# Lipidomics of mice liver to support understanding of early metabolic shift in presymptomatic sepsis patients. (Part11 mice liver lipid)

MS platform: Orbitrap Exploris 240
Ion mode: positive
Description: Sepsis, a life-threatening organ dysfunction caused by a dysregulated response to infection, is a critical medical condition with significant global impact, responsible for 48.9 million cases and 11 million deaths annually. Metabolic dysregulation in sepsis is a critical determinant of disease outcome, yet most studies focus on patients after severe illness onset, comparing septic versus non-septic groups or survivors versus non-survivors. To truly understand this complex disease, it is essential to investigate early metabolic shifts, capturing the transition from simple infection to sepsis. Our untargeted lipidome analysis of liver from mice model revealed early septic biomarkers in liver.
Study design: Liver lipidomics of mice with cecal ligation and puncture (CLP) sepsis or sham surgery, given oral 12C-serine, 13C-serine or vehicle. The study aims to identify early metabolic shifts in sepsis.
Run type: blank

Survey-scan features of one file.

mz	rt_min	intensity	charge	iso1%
564.359	0.56	1.4e5	-	-
278.893	0.56	1.1e5	-	-
652.412	0.56	7.4e4	-	-
344.228	0.57	2.0e5	-	-
476.307	0.57	2.0e5	-	-
245.100	0.57	1.9e5	-	-
430.914	0.57	1.9e5	-	-
520.333	0.57	1.5e5	-	-
356.909	0.57	1.5e5	-	-
628.859	0.57	1.5e5	-	-
261.131	0.57	1.3e5	-	-
327.202	0.57	1.3e5	-	-
554.855	0.57	1.2e5	-	-
622.842	0.57	1.0e5	-	-
412.210	0.57	8.0e4	-	-
257.101	0.57	7.4e4	-	-
608.386	0.57	7.3e4	-	-
482.855	0.57	6.8e4	-	-
267.132	0.57	6.8e4	-	-
550.843	0.57	6.7e4	-	-
272.944	0.57	5.4e4	-	-
301.142	0.57	5.0e4	-	-
322.211	0.57	4.7e4	-	-
486.867	0.58	1.5e5	-	-
300.202	0.58	7.7e4	-	-
362.866	0.58	7.5e4	-	-
418.880	0.60	1.9e5	-	-
311.233	0.60	9.0e4	-	-
325.249	0.61	1.4e5	-	-
548.838	0.61	8.0e4	-	-
225.110	0.61	7.7e4	-	-
294.878	0.61	7.1e4	-	-
262.238	0.62	1.7e5	-	-
367.238	0.62	9.7e4	-	-
231.159	0.62	6.6e4	-	-
321.131	0.62	5.9e4	-	-
278.232	0.63	1.5e5	-	-
281.174	0.63	5.2e4	-	-
260.203	0.64	1.3e5	-	-
480.850	0.64	1.1e5	-	-
324.238	0.64	9.8e4	-	-
331.209	0.64	9.3e4	-	-
289.201	0.64	8.4e4	-	-
226.180	0.65	1.8e5	-	-
382.280	0.65	1.3e5	-	-
264.232	0.65	7.3e4	-	-
491.309	0.65	6.2e4	-	-
244.191	0.65	4.6e4	-	-
367.269	0.66	1.6e5	-	-
304.264	0.66	1.3e5	-	-
384.296	0.66	1.2e5	-	-
207.159	0.66	6.6e4	-	-
265.201	0.66	6.4e4	-	-
542.821	0.66	5.8e4	-	-
283.190	0.66	5.4e4	-	-
442.337	0.67	1.8e5	1	20
290.269	0.67	1.4e5	-	-
440.322	0.67	1.4e5	-	-
498.363	0.68	9.2e4	-	-
250.178	0.68	9.2e4	-	-
323.243	0.68	5.4e4	-	-
381.312	0.68	4.9e4	-	-
228.196	0.70	1.9e5	-	-
306.264	0.70	1.2e5	-	-
500.380	0.70	1.1e5	-	-
398.311	0.71	7.7e4	-	-
499.817	0.71	6.0e4	-	-
288.234	0.71	4.8e4	-	-
267.195	0.72	2.0e5	1	16
330.264	0.72	7.1e4	-	-
260.222	0.73	1.0e5	-	-
260.258	0.73	5.4e4	-	-
226.217	0.74	1.8e5	-	-
432.238	0.74	1.2e5	-	-
456.353	0.74	7.4e4	-	-
293.232	0.76	5.3e4	-	-
461.273	0.78	1.2e5	-	-
318.281	0.78	1.2e5	-	-
343.295	0.78	1.1e5	-	-
249.185	0.78	9.2e4	-	-
437.194	0.79	1.3e5	1	30
474.286	0.79	1.1e5	1	34
387.193	0.79	1.0e5	-	-
453.167	0.79	8.9e4	-	-
269.211	0.79	6.2e4	-	-
368.301	0.79	5.9e4	-	-
355.070	0.81	1.0e5	1	27
358.295	0.81	6.9e4	-	-
302.269	0.82	6.7e4	-	-
732.546	0.82	5.8e4	-	-
316.265	0.83	1.1e5	-	-
313.237	0.83	4.9e4	-	-
214.253	0.83	4.8e4	-	-
244.263	0.84	1.8e5	1	16
306.872	0.84	8.9e4	-	-
362.886	0.84	8.0e4	-	-
375.322	0.84	6.4e4	-	-
316.285	0.84	5.5e4	-	-
470.822	0.84	4.7e4	-	-
253.180	0.85	1.5e5	-	-
337.075	0.88	8.2e4	-	-
230.211	0.89	2.1e5	-	-
277.216	0.90	5.9e4	-	-
478.322	0.92	5.9e4	-	-
251.201	0.92	5.1e4	-	-
381.254	0.94	6.5e4	-	-
297.242	0.94	5.6e4	-	-
358.201	0.95	7.2e4	-	-
510.167	0.95	6.8e4	1	42
335.126	0.95	5.9e4	-	-
313.143	0.95	5.1e4	-	-
412.863	0.96	1.3e5	-	-
301.249	0.99	1.5e5	-	-
301.141	1.02	8.9e4	-	-
279.159	1.02	5.3e4	-	-
271.227	1.02	4.9e4	-	-
232.928	1.03	2.0e5	-	-
355.070	1.06	9.6e4	-	-
225.043	1.07	1.3e5	-	-
299.078	1.07	1.3e5	-	-
281.051	1.07	1.3e5	-	-
224.062	1.07	1.1e5	-	-
300.061	1.07	9.0e4	-	-
225.061	1.07	7.3e4	-	-
301.058	1.07	6.2e4	-	-
474.833	1.09	6.6e4	-	-
316.321	1.11	7.3e4	-	-
300.290	1.14	6.5e4	-	-
482.324	1.15	7.1e4	-	-
332.316	1.19	6.0e4	-	-
272.258	1.21	6.2e4	-	-
521.118	1.23	7.3e4	1	48
584.186	1.23	5.6e4	1	48
284.331	1.27	1.2e5	1	15
297.242	1.28	5.8e4	-	-
652.415	1.30	5.0e4	-	-
299.258	1.31	7.3e4	-	-
528.390	1.31	6.5e4	-	-
329.280	1.32	8.6e4	-	-
580.362	1.33	6.3e4	-	-
496.340	1.34	6.4e4	-	-
251.047	1.37	8.5e4	-	-
551.381	1.41	9.8e4	1	47
300.916	1.41	7.2e4	-	-
613.352	1.41	6.9e4	-	-
372.347	1.41	6.2e4	-	-
579.361	1.41	6.1e4	-	-
667.351	1.41	4.9e4	-	-
522.204	1.42	1.8e5	1	44
298.082	1.42	1.8e5	-	-
281.051	1.42	1.4e5	-	-
355.070	1.42	1.3e5	1	32
299.078	1.42	1.2e5	-	-
225.043	1.42	1.1e5	-	-
300.061	1.42	9.7e4	-	-
224.063	1.42	8.6e4	-	-
225.061	1.42	8.0e4	-	-
604.363	1.42	7.5e4	1	53
429.089	1.42	7.1e4	-	-
531.274	1.42	5.2e4	-	-
781.583	1.42	5.2e4	-	-
301.059	1.42	4.8e4	-	-
255.944	1.43	1.3e5	-	-
320.902	1.43	5.1e4	-	-
494.172	1.43	4.6e4	-	-
636.424	1.44	1.8e5	1	27
242.284	1.44	7.7e4	-	-
428.374	1.47	9.3e4	-	-
344.875	1.48	9.0e4	-	-
319.284	1.55	7.6e4	-	-
477.301	1.55	4.7e4	-	-
738.426	1.56	1.8e5	1	31
668.347	1.56	1.4e5	-	-
724.410	1.56	1.2e5	1	45
595.137	1.56	5.5e4	1	45
513.823	1.56	5.2e4	-	-
430.836	1.56	4.7e4	-	-
587.367	1.57	8.7e4	-	-
375.322	1.57	4.8e4	-	-
298.878	1.58	4.7e4	-	-
529.332	1.59	4.9e4	-	-
220.183	1.64	9.9e4	-	-
205.159	1.67	4.7e4	-	-
650.439	1.73	4.9e4	-	-
357.311	1.87	1.5e5	1	16
430.389	1.97	1.7e5	1	31
298.347	1.97	1.1e5	-	-
575.106	2.00	1.2e5	1	58
597.224	2.00	9.3e4	1	61
560.132	2.00	5.6e4	1	59
400.379	2.00	5.1e4	-	-
355.070	2.01	1.7e5	-	-
559.132	2.01	9.0e4	-	-
356.070	2.01	7.5e4	-	-
250.939	2.02	4.7e4	-	-
415.237	2.16	5.7e4	-	-
431.384	2.22	4.9e4	-	-
704.191	2.34	6.4e4	1	47
654.332	2.38	1.1e5	1	39
710.394	2.38	7.6e4	1	42
228.196	2.42	5.2e4	-	-
447.099	2.58	5.7e4	-	-
469.081	2.59	7.3e4	-	-
219.174	2.61	5.0e4	-	-
504.368	2.84	5.5e4	-	-
355.070	2.90	8.1e4	-	-
389.112	2.90	4.9e4	-	-
651.123	2.90	4.8e4	-	-
611.167	2.91	1.7e5	-	-
372.101	2.91	1.6e5	-	-
612.166	2.91	1.2e5	1	64
373.098	2.91	1.0e5	1	23
593.158	2.91	8.8e4	-	-
594.159	2.91	7.3e4	1	52
650.125	2.91	6.6e4	-	-
649.124	2.91	6.1e4	-	-
617.385	2.91	5.1e4	-	-
538.144	2.96	4.7e4	1	57
592.420	3.05	6.9e4	-	-
477.300	3.11	6.1e4	-	-
688.522	3.11	5.3e4	-	-
443.268	3.14	9.5e4	-	-
381.298	3.15	5.2e4	-	-
593.443	3.18	5.4e4	2	65
521.829	3.18	5.0e4	-	-
665.500	3.20	5.1e4	-	-
571.429	3.20	4.8e4	2	59
391.284	3.25	6.3e4	-	-
413.266	3.25	5.3e4	-	-
584.438	3.25	4.8e4	-	-
1006.719	3.26	6.8e4	-	-
778.210	3.27	9.0e4	1	64
776.474	3.27	5.3e4	-	-
672.526	3.27	5.3e4	-	-
810.604	3.28	8.3e4	-	-
510.400	3.28	5.6e4	-	-
604.456	3.28	5.3e4	3	104
694.521	3.30	6.9e4	-	-
839.626	3.30	6.2e4	-	-
518.369	3.33	5.2e4	-	-
926.688	3.34	7.4e4	-	-
898.169	3.34	6.9e4	-	-
985.232	3.34	6.6e4	-	-
868.646	3.35	6.7e4	1	60
695.022	3.35	5.1e4	-	-
566.176	3.37	8.2e4	-	-
543.100	3.37	7.2e4	-	-
782.085	3.37	6.9e4	-	-
615.455	3.37	6.8e4	-	-
955.709	3.37	6.1e4	-	-
549.417	3.37	5.7e4	-	-
740.890	3.37	5.6e4	-	-
225.043	3.37	5.5e4	-	-
567.176	3.37	5.5e4	1	56
578.438	3.37	4.9e4	-	-
559.074	3.38	9.2e4	1	50
281.051	3.38	6.6e4	-	-
724.043	3.38	5.9e4	-	-
300.061	3.38	5.8e4	-	-
659.481	3.38	5.4e4	-	-
752.563	3.39	8.4e4	-	-
869.148	3.39	6.0e4	-	-
391.342	3.40	4.7e4	-	-
466.374	3.40	4.7e4	-	-
723.542	3.44	7.1e4	-	-
478.178	3.44	5.0e4	-	-
623.804	3.45	6.6e4	3	101
662.498	3.47	1.1e5	-	-
674.288	3.48	7.5e4	-	-
687.507	3.49	5.0e4	-	-
781.584	3.50	7.0e4	-	-
753.064	3.50	6.3e4	2	63
927.189	3.50	5.9e4	2	77
747.377	3.50	5.0e4	-	-
681.845	3.51	8.6e4	-	-
811.106	3.53	6.2e4	-	-
984.730	3.54	6.9e4	-	-
682.180	3.56	9.6e4	-	-
956.211	3.56	7.6e4	-	-
720.540	3.57	1.2e5	-	-
643.485	3.57	8.4e4	-	-
662.833	3.57	7.3e4	-	-
566.176	3.57	6.8e4	-	-
1013.750	3.58	5.9e4	-	-
312.326	3.65	7.3e4	-	-
574.433	3.65	4.6e4	-	-
731.535	3.66	4.7e4	-	-
840.127	3.67	6.1e4	2	73
762.180	3.68	7.0e4	1	68
566.176	3.70	6.6e4	1	48
549.149	3.70	5.1e4	-	-
995.232	3.71	5.9e4	-	-
663.167	3.73	7.5e4	-	-
721.543	3.73	4.8e4	-	-
759.231	3.74	1.2e5	3	107
682.515	3.74	8.2e4	-	-
667.176	3.74	8.0e4	1	62
758.274	3.74	7.0e4	-	-
666.000	3.74	5.0e4	-	-
637.468	3.74	4.6e4	2	82
744.261	3.75	1.5e5	1	50
739.887	3.75	1.0e5	3	137
723.143	3.75	9.5e4	1	63
701.861	3.75	9.1e4	-	-
721.209	3.75	8.7e4	-	-
643.151	3.75	8.2e4	-	-
759.277	3.75	6.5e4	-	-
573.360	3.76	5.4e4	-	-
691.506	3.76	5.2e4	-	-
1100.814	3.76	4.9e4	2	159
341.352	3.77	5.7e4	-	-
701.193	3.78	8.5e4	3	138
1014.253	3.78	6.6e4	-	-
1007.723	3.78	5.7e4	-	-
643.820	3.78	5.4e4	-	-
527.403	3.78	4.8e4	-	-
897.667	3.79	6.9e4	-	-
1042.772	3.80	5.6e4	2	105
1072.298	3.81	6.3e4	-	-
720.874	3.82	1.4e5	-	-
612.162	3.86	9.8e4	1	62
778.916	3.89	1.4e5	-	-
1130.335	3.97	4.9e4	-	-
779.252	3.98	8.3e4	-	-
419.316	3.99	8.0e4	1	33
492.405	3.99	5.4e4	-	-
464.374	4.02	6.8e4	-	-
441.298	4.05	4.8e4	-	-
852.230	4.08	5.4e4	1	67
681.496	4.08	5.2e4	-	-
778.584	4.11	9.1e4	-	-
566.176	4.12	1.7e5	1	48
549.150	4.12	1.2e5	1	51
798.598	4.12	8.7e4	-	-
519.139	4.15	5.6e4	1	49
1159.356	4.22	4.8e4	-	-
817.276	4.24	8.2e4	-	-
837.627	4.30	5.8e4	-	-
617.967	4.30	5.4e4	-	-
1188.378	4.30	4.8e4	-	-
779.586	4.31	5.4e4	-	-
662.498	4.31	4.8e4	-	-
798.263	4.33	1.3e5	1	20
632.479	4.33	5.2e4	-	-
640.195	4.35	1.7e5	1	62
299.062	4.35	1.2e5	1	26
281.052	4.37	4.6e4	-	-
797.929	4.38	9.8e4	-	-
617.466	4.38	7.8e4	-	-
672.130	4.38	5.4e4	1	59
817.610	4.41	1.3e5	-	-
566.176	4.42	1.4e5	1	43
549.150	4.42	1.0e5	1	44
552.197	4.46	9.2e4	1	42
829.583	4.49	1.8e5	1	55
801.551	4.49	1.7e5	1	62
817.945	4.55	1.1e5	-	-
617.717	4.55	5.6e4	2	43
836.958	4.56	1.3e5	-	-
964.709	4.70	5.0e4	1	59
856.305	4.71	1.1e5	-	-
632.227	4.71	6.4e4	-	-
632.479	4.72	5.5e4	-	-
818.280	4.74	1.1e5	1	59
646.988	4.74	5.1e4	-	-
856.640	4.75	1.0e5	-	-
661.496	4.75	9.6e4	-	-
646.738	4.75	7.6e4	-	-
797.162	4.75	5.8e4	-	-
731.534	4.75	4.9e4	-	-
836.625	4.76	1.1e5	-	-
855.971	4.76	7.9e4	-	-
832.294	4.76	7.0e4	-	-
833.295	4.76	6.9e4	-	-
681.845	4.76	4.8e4	-	-
837.292	4.77	1.0e5	-	-
631.976	4.77	5.1e4	-	-
716.520	4.77	5.0e4	-	-
836.202	4.77	4.8e4	-	-
741.201	4.78	4.7e4	-	-
661.248	4.79	7.7e4	-	-
876.321	4.79	6.7e4	-	-
662.497	4.79	5.8e4	-	-
653.408	4.79	5.2e4	-	-
640.195	4.81	1.2e5	1	57
875.318	4.81	6.9e4	-	-
543.842	4.82	5.9e4	-	-
856.974	4.82	5.6e4	-	-
675.508	4.92	5.4e4	-	-
610.404	4.95	8.5e4	1	45
875.987	4.97	9.3e4	-	-
895.335	4.98	7.8e4	-	-
895.668	4.98	5.7e4	-	-
447.346	4.98	5.4e4	-	-
687.182	4.99	5.0e4	-	-
686.181	5.00	7.0e4	-	-
875.652	5.01	1.2e5	-	-
425.364	5.01	4.8e4	-	-
676.009	5.04	7.3e4	-	-
661.749	5.08	4.6e4	-	-
